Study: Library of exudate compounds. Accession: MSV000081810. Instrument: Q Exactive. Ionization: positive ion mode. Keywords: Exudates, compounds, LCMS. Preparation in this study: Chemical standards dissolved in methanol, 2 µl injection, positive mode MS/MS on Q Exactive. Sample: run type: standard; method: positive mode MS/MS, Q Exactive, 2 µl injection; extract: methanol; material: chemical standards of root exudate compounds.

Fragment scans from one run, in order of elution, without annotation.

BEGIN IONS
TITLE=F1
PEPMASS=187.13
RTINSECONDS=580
187.1269 100
88.0224 73
104.9931 64
83.0864 9
142.0690 4
105.0490 3
130.9393 1
113.8827 1
89.0256 1
END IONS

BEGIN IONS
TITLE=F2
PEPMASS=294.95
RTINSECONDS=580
294.9524 100
184.0198 23
250.9887 16
240.0831 13
157.0499 7
269.0363 5
88.0763 4
252.9098 3
124.8607 3
203.0913 3
END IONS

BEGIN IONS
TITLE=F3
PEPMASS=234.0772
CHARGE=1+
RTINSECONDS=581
234.0778 100
144.9935 76
217.1077 30
112.0739 14
173.0815 7
88.0224 6
210.8994 3
193.1318 2
155.0712 2
218.1114 2
101.0604 2
145.9961 2
188.2294 2
53.9298 1
56.9975 1
57.9047 1
END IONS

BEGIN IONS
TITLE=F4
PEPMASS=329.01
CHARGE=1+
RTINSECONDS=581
98.9850 100
174.9929 38
176.9898 17
252.9982 15
251.0013 8
247.0060 5
104.9931 4
107.9673 1
END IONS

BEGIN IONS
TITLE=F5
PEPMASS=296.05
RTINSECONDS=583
184.0200 100
240.0827 45
250.9889 35
269.0354 21
88.0766 17
232.9651 8
291.9824 6
252.9122 4
195.9926 4
59.0502 4
90.9930 4
173.2036 4
57.0488 3
140.9127 3
END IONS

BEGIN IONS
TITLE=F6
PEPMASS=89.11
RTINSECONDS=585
72.0818 100
72.0455 16
70.0662 13
73.0850 2
55.0553 1
END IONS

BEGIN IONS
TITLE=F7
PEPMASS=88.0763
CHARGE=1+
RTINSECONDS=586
88.0766 100
72.0818 36
70.0662 25
72.0454 6
END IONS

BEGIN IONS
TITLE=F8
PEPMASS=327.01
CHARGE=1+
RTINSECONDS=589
98.9849 100
174.9927 56
251.0006 23
327.0080 4
116.9952 1
END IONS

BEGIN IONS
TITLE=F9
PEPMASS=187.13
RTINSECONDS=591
187.1269 100
88.0224 70
104.9930 58
83.0864 9
142.0692 2
105.0488 2
105.9960 1
58.8943 1
50.9925 1
END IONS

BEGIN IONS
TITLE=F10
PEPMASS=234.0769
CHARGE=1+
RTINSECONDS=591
234.0776 100
144.9935 73
217.1079 33
112.0741 19
88.0224 8
173.0812 7
193.1317 3
218.1127 2
101.0606 2
210.8983 2
123.1246 2
60.0603 1
END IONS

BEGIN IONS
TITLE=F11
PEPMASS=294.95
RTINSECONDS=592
294.9524 100
184.0194 20
250.9879 12
240.0831 10
269.0346 9
157.0497 6
88.0767 5
203.0919 4
210.7944 3
54.9572 3
106.8670 2
117.8455 2
END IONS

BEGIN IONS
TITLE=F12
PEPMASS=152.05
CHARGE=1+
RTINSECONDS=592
152.0478 100
59.0741 15
58.0663 11
129.9333 5
89.0604 4
59.0504 1
68.0343 1
58.0139 1
END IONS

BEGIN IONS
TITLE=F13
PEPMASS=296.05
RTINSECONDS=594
184.0197 100
240.0830 51
250.9902 40
269.0358 33
88.0765 24
232.9656 9
59.0502 5
129.0499 4
217.2249 4
153.8867 3
212.8673 3
68.0020 3
END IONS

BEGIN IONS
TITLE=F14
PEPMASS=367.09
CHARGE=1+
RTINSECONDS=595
59.0615 100
60.0567 12
309.0418 10
310.0393 2
END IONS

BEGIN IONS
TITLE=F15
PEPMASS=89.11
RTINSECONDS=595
72.0818 100
72.0454 15
70.0661 13
73.0851 3
55.0553 1
71.0694 1
END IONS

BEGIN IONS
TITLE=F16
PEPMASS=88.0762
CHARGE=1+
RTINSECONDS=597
88.0766 100
72.0818 38
70.0662 26
72.0454 7
END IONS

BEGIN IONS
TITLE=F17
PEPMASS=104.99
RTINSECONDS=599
88.0767 100
70.0662 77
58.0662 66
86.0610 10
57.0345 8
81.9665 6
62.9228 6
END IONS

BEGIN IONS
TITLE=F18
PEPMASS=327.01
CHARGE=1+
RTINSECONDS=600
98.9849 100
174.9927 53
251.0007 19
327.0081 3
116.9953 1
END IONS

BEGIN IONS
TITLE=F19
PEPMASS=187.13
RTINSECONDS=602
187.1269 100
88.0224 79
104.9930 53
83.0865 8
142.0692 6
105.0486 3
130.9389 1
59.9912 1
105.9962 1
89.0260 1
181.0282 1
55.0553 1
170.1174 1
142.0793 1
130.0190 1
END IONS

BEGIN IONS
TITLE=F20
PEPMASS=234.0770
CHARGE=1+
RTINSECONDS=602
234.0777 100
144.9935 73
217.1080 35
112.0739 18
173.0819 7
179.1078 4
210.9002 4
88.0225 4
218.1111 3
101.0605 3
193.1316 2
212.8664 2
57.0711 2
71.9675 1
END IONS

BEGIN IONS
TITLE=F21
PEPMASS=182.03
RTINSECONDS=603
116.9865 100
134.9969 83
98.9761 81
158.0129 12
153.0076 10
140.0022 8
117.9899 6
136.0003 5
99.9795 4
56.9658 3
176.0237 2
159.0164 2
END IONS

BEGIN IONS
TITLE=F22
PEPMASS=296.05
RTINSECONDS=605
184.0199 100
250.9891 53
240.0828 43
269.0353 28
88.0767 18
232.9655 13
223.9794 5
217.9278 3
END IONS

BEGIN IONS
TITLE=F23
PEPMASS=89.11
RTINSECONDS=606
72.0818 100
72.0455 14
70.0662 13
73.0851 3
71.0695 2
END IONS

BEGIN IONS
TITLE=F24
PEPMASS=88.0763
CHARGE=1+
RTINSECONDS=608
88.0766 100
72.0818 37
70.0662 24
72.0454 7
END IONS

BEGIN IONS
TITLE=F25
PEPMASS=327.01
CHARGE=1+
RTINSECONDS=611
98.9850 100
174.9928 51
251.0010 20
327.0074 2
116.9960 2
END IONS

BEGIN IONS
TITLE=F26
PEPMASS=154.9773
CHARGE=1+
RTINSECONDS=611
149.9726 100
131.9620 68
95.0613 29
154.9782 9
69.9621 6
109.1021 2
58.0662 2
59.0740 2
73.0771 2
110.9883 1
113.9518 1
71.9528 1
67.0554 1
END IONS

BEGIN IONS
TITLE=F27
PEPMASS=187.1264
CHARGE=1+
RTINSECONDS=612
187.1270 100
88.0225 80
104.9931 45
83.0865 12
142.0690 5
130.9397 2
105.0490 1
89.0258 1
181.0296 1
55.0555 1
END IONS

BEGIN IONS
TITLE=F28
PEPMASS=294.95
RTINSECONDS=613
294.9529 100
184.0197 19
250.9887 18
269.0358 12
157.0495 5
240.0825 5
203.0923 4
88.0769 3
74.0822 2
END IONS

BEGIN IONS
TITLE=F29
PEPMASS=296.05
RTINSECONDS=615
184.0198 100
250.9896 56
240.0821 52
269.0358 39
88.0766 16
277.1789 4
209.2418 4
117.1340 4
80.1125 3
59.0505 3
70.0092 3
END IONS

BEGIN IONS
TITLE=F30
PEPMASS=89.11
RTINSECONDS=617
72.0818 100
72.0454 14
70.0661 14
73.0851 3
71.0695 1
END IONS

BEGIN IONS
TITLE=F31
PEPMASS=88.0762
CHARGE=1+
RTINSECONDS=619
88.0766 100
72.0818 34
70.0662 23
72.0454 7
END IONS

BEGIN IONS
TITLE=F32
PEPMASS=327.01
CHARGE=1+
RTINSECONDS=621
98.9850 100
174.9928 57
251.0007 24
327.0086 3
175.9961 1
80.9489 1
END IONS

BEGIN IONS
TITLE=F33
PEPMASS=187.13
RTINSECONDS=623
187.1270 100
88.0225 77
104.9931 46
83.0864 9
142.0688 3
105.0486 2
105.9962 1
130.9393 1
164.1776 1
END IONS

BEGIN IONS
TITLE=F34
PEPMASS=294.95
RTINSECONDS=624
294.9527 100
250.9888 38
184.0200 26
269.0351 16
240.0829 14
80.9487 6
203.0921 4
157.0513 4
234.0771 4
105.9658 4
78.8936 3
END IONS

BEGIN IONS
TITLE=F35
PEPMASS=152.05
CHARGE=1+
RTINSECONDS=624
152.0478 100
59.0741 16
58.0662 11
89.0606 4
59.0503 2
102.0448 1
END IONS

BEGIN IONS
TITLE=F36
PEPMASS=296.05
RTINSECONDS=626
184.0199 100
250.9888 99
269.0353 60
240.0824 56
88.0767 15
241.9881 14
223.9775 6
82.9458 4
283.3315 4
99.0556 3
87.0208 3
END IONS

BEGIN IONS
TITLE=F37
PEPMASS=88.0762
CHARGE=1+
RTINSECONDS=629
88.0766 100
70.0662 25
72.0818 11
72.0454 8
71.0695 1
END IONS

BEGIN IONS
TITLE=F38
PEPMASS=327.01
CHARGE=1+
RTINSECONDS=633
98.9850 100
174.9928 53
251.0008 21
327.0093 3
END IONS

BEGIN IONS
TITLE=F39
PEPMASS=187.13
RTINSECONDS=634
187.1269 100
88.0224 65
104.9931 56
83.0866 8
142.0689 4
105.0490 2
130.9393 1
140.8517 1
72.9814 1
72.9992 1
END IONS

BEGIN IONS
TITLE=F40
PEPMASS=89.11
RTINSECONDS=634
72.0818 100
72.0454 21
70.0662 15
73.0851 3
71.0696 2
END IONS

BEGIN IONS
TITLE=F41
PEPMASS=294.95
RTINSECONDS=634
294.9527 100
250.9895 21
184.0204 18
240.0822 17
269.0356 10
157.0494 4
234.0770 3
225.0432 3
80.9488 3
68.8934 2
59.0503 2
END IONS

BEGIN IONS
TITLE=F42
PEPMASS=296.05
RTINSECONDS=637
184.0197 100
240.0827 56
269.0367 44
250.9895 43
88.0767 16
232.9647 7
80.9489 5
END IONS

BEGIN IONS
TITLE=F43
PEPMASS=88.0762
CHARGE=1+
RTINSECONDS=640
88.0766 100
72.0818 32
70.0662 26
72.0454 7
68.0506 1
END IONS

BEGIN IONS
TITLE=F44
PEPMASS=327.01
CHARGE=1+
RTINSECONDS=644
98.9850 100
174.9928 53
251.0011 21
116.9955 1
327.0095 1
END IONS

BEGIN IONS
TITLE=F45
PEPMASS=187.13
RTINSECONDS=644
187.1269 100
88.0225 70
104.9931 65
83.0865 9
142.0691 4
105.0487 3
89.0256 1
130.9387 1
170.1196 1
END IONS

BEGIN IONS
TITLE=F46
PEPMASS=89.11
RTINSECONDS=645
72.0818 100
72.0454 17
70.0661 14
73.0851 3
71.0696 2
55.0554 1
END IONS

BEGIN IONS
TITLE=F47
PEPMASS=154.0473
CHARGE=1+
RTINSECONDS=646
154.0476 100
149.9725 42
131.9619 26
95.0613 8
59.0740 4
58.0662 3
69.9619 2
71.9530 2
131.9323 1
131.9067 1
111.0815 1
58.9229 1
END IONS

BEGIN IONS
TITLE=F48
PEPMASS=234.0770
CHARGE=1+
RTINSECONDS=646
234.0778 100
144.9935 73
112.0740 19
217.1079 10
88.0224 2
176.0301 2
173.0811 2
145.9972 1
179.1074 1
163.0035 1
END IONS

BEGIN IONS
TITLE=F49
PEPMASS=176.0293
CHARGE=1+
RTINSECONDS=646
176.0300 100
118.0869 47
149.0240 16
130.0672 3
98.9849 2
132.0366 2
88.0223 2
68.0504 1
98.9764 1
130.0325 1
134.9966 1
132.0660 1
72.0815 1
123.9131 1
74.0975 1
70.9615 1
END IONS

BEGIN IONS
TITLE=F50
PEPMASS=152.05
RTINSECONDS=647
152.0478 100
59.0740 16
58.0662 11
89.0605 3
59.0501 1
88.1067 1
127.0454 1
95.8806 1
END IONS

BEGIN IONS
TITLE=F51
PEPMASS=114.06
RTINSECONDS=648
68.0505 100
96.0816 7
79.0552 6
69.0708 5
86.0610 3
69.0538 3
95.0611 3
97.0658 2
END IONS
